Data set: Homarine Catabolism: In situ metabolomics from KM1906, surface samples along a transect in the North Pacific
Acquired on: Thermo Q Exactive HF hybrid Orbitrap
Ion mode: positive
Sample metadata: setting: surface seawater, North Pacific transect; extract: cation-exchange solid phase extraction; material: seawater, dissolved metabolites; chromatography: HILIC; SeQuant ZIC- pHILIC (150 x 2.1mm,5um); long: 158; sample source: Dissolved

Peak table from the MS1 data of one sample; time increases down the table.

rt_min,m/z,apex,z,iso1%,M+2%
0.20,153.127,1.7e4,-,-,-
0.21,216.095,5.8e4,-,-,-
0.21,708.512,4.5e4,-,-,-
0.21,536.166,3.4e4,-,-,-
0.21,195.088,3.4e4,-,-,-
0.21,286.213,3.3e4,-,-,-
0.21,105.034,1.9e4,-,-,-
0.23,319.055,2.5e4,-,-,-
0.23,210.028,2.0e4,-,-,-
0.24,166.144,3.4e4,-,-,-
0.24,428.276,2.4e4,-,-,-
0.24,172.097,2.0e4,-,-,-
0.24,78.956,1.8e4,-,-,-
0.26,342.108,5.1e4,-,-,-
0.26,227.545,2.2e4,-,-,-
0.26,160.023,2.1e4,-,-,-
0.28,475.298,3.5e4,-,-,-
0.28,125.096,2.5e4,-,-,-
0.28,273.254,2.3e4,-,-,-
0.28,178.986,2.3e4,-,-,-
0.28,113.071,2.0e4,-,-,-
0.28,264.160,1.7e4,-,-,-
0.29,437.345,1.9e4,-,-,-
0.29,159.102,1.8e4,-,-,-
0.29,133.097,1.8e4,-,-,-
0.29,268.154,1.8e4,-,-,-
0.29,149.014,1.6e4,-,-,-
0.31,202.144,1.8e4,-,-,-
0.31,217.180,1.8e4,-,-,-
0.31,173.117,1.7e4,-,-,-
0.31,198.185,1.7e4,-,-,-
0.31,75.103,1.7e4,-,-,-
0.31,154.086,1.6e4,-,-,-
0.32,181.015,2.2e4,-,-,-
0.34,158.097,3.7e4,-,-,-
0.34,179.064,2.7e4,-,-,-
0.34,196.080,2.0e4,-,-,-
0.34,164.107,1.9e4,-,-,-
0.34,261.143,1.9e4,-,-,-
0.34,208.935,1.7e4,-,-,-
0.34,197.154,1.6e4,-,-,-
0.34,482.405,1.6e4,-,-,-
0.35,130.123,2.1e4,-,-,-
0.35,213.114,1.6e4,-,-,-
0.37,399.394,2.0e4,-,-,-
0.37,60.058,1.8e4,-,-,-
0.37,185.154,1.8e4,-,-,-
0.37,192.138,1.7e4,-,-,-
0.38,91.051,4.5e4,-,-,-
0.38,388.212,2.8e4,-,-,-
0.38,186.953,2.4e4,-,-,-
0.40,288.113,7.1e4,-,-,-
0.42,139.988,4.4e4,-,-,-
0.42,126.075,2.1e4,-,-,-
0.43,399.891,2.2e4,-,-,-
0.43,381.384,1.9e4,-,-,-
0.43,208.181,1.6e4,-,-,-
0.43,420.332,1.5e4,-,-,-
0.45,227.543,2.3e4,-,-,-
0.45,138.091,1.8e4,-,-,-
0.45,318.300,1.7e4,-,-,-
0.45,182.022,1.6e4,-,-,-
0.45,183.102,1.6e4,-,-,-
0.45,278.212,1.5e4,-,-,-
0.46,198.128,2.5e4,-,-,-
0.46,151.097,1.7e4,-,-,-
0.48,382.082,2.5e4,-,-,-
0.48,153.102,1.8e4,-,-,-
0.49,193.134,2.4e4,-,-,-
0.49,262.238,1.7e4,-,-,-
0.51,371.327,2.1e4,-,-,-
0.51,322.910,1.7e4,-,-,-
0.51,394.353,1.5e4,-,-,-
0.52,184.038,4.2e4,-,-,-
0.52,111.117,1.8e4,-,-,-
0.52,156.102,1.5e4,-,-,-
0.54,255.075,3.5e4,-,-,-
0.54,240.918,1.8e4,-,-,-
0.55,141.113,8.1e4,-,-,-
0.55,117.066,1.9e4,-,-,-
0.57,287.121,1.8e4,-,-,-
0.57,231.159,1.6e4,-,-,-
0.59,100.040,1.5e4,-,-,-
0.60,213.064,1.8e4,-,-,-
0.60,142.004,1.8e4,-,-,-
0.60,188.027,1.5e4,-,-,-
0.64,227.212,2.2e4,-,-,-
0.64,193.095,2.0e4,-,-,-
0.64,246.243,1.9e4,-,-,-
0.64,112.112,1.5e4,-,-,-
0.65,334.310,1.9e4,-,-,-
0.65,123.055,1.8e4,-,-,-
0.67,456.884,1.5e4,-,-,-
0.68,384.146,2.3e4,-,-,-
0.68,117.139,1.7e4,-,-,-
0.68,85.051,1.5e4,-,-,-
0.70,166.975,2.2e4,-,-,-
0.70,171.102,2.1e4,-,-,-
0.70,227.537,2.0e4,-,-,-
0.70,213.160,1.8e4,-,-,-
0.70,230.085,1.6e4,-,-,-
0.70,437.346,1.6e4,-,-,-
0.71,116.127,6.0e4,-,-,-
0.71,212.033,3.5e4,-,-,-
0.71,318.300,1.8e4,-,-,-
0.71,134.097,1.7e4,-,-,-
0.71,257.070,1.6e4,-,-,-
0.73,154.086,2.1e4,-,-,-
0.73,198.149,1.6e4,-,-,-
0.74,141.113,7.5e4,-,-,-
0.74,329.280,3.2e4,-,-,-
0.74,383.114,1.8e4,-,-,-
0.74,139.075,1.7e4,-,-,-
0.74,170.154,1.6e4,-,-,-
0.74,212.165,1.6e4,-,-,-
0.74,138.091,1.5e4,-,-,-
0.76,243.055,3.8e4,-,-,-
0.76,183.030,2.6e4,-,-,-
0.78,141.983,2.1e4,-,-,-
0.78,202.144,1.5e4,-,-,-
0.79,278.211,1.5e4,-,-,-
0.82,133.064,1.8e4,-,-,-
0.82,359.204,1.8e4,-,-,-
0.82,258.086,1.6e4,-,-,-
0.84,332.186,2.1e4,-,-,-
0.86,112.095,7.6e4,-,-,-
0.86,142.086,1.5e4,-,-,-
0.87,339.088,2.6e4,-,-,-
0.87,709.515,2.1e4,-,-,-
0.87,217.180,1.8e4,-,-,-
0.90,427.140,1.6e4,-,-,-
0.90,340.348,1.6e4,-,-,-
0.92,98.061,1.8e4,-,-,-
0.92,456.884,1.6e4,-,-,-
0.92,172.170,1.6e4,-,-,-
0.93,256.059,2.3e4,-,-,-
0.93,382.877,2.0e4,-,-,-
0.93,208.181,1.6e4,-,-,-
0.93,382.083,1.6e4,-,-,-
0.93,209.154,1.6e4,-,-,-
0.93,104.037,1.6e4,-,-,-
0.98,401.887,2.6e4,-,-,-
0.98,162.984,1.7e4,-,-,-
1.00,478.865,2.8e4,-,-,-
1.03,425.267,2.0e4,-,-,-
1.03,227.530,1.8e4,-,-,-
1.03,188.027,1.5e4,-,-,-
1.05,239.128,1.7e4,-,-,-
1.05,117.091,1.7e4,-,-,-
1.06,497.970,1.9e4,-,-,-
1.08,171.102,1.6e4,-,-,-
1.09,71.050,2.0e4,-,-,-
1.09,101.116,1.7e4,-,-,-
1.11,124.076,1.6e4,-,-,-
1.11,416.373,1.6e4,-,-,-
1.13,117.066,2.0e4,-,-,-
1.13,262.144,1.8e4,-,-,-
1.14,343.295,4.8e4,-,-,-
1.14,256.264,3.8e4,-,-,-
1.14,166.050,1.7e4,-,-,-
1.14,432.238,1.5e4,-,-,-
1.16,278.903,2.6e4,-,-,-
1.16,108.045,1.6e4,-,-,-
1.16,419.992,1.6e4,-,-,-
1.17,141.113,8.2e4,-,-,-
1.17,381.384,2.0e4,-,-,-
1.17,216.067,1.7e4,-,-,-
1.21,187.181,1.6e4,-,-,-
1.21,383.114,1.5e4,-,-,-
1.24,146.980,5.9e4,-,-,-
1.24,183.169,1.7e4,-,-,-
1.24,377.244,1.6e4,-,-,-
1.25,355.368,2.7e4,-,-,-
1.25,213.160,1.9e4,-,-,-
1.25,218.936,1.7e4,-,-,-
1.25,240.918,1.7e4,-,-,-
1.27,116.053,2.2e4,-,-,-
1.27,420.332,1.6e4,-,-,-
1.28,318.028,3.3e4,-,-,-
1.28,154.086,1.7e4,-,-,-
1.30,400.888,7.0e4,-,-,-
1.30,218.211,2.0e4,-,-,-
1.32,258.086,1.5e4,-,-,-
1.33,156.991,2.0e4,-,-,-
1.33,182.118,1.6e4,-,-,-
1.35,96.056,3.6e4,-,-,-
1.35,107.061,3.3e4,-,-,-
1.35,258.279,1.8e4,-,-,-
1.35,227.212,1.6e4,-,-,-
1.36,112.062,8.4e4,-,-,-
1.36,338.056,2.5e4,-,-,-
1.36,153.077,2.1e4,-,-,-
1.36,552.871,2.0e4,-,-,-
1.36,123.055,1.6e4,-,-,-
1.36,246.243,1.6e4,-,-,-
1.38,125.082,2.0e4,-,-,-
1.38,663.454,1.7e4,-,-,-
1.38,193.095,1.7e4,-,-,-
1.40,227.524,1.8e4,-,-,-
1.40,278.202,1.6e4,-,-,-
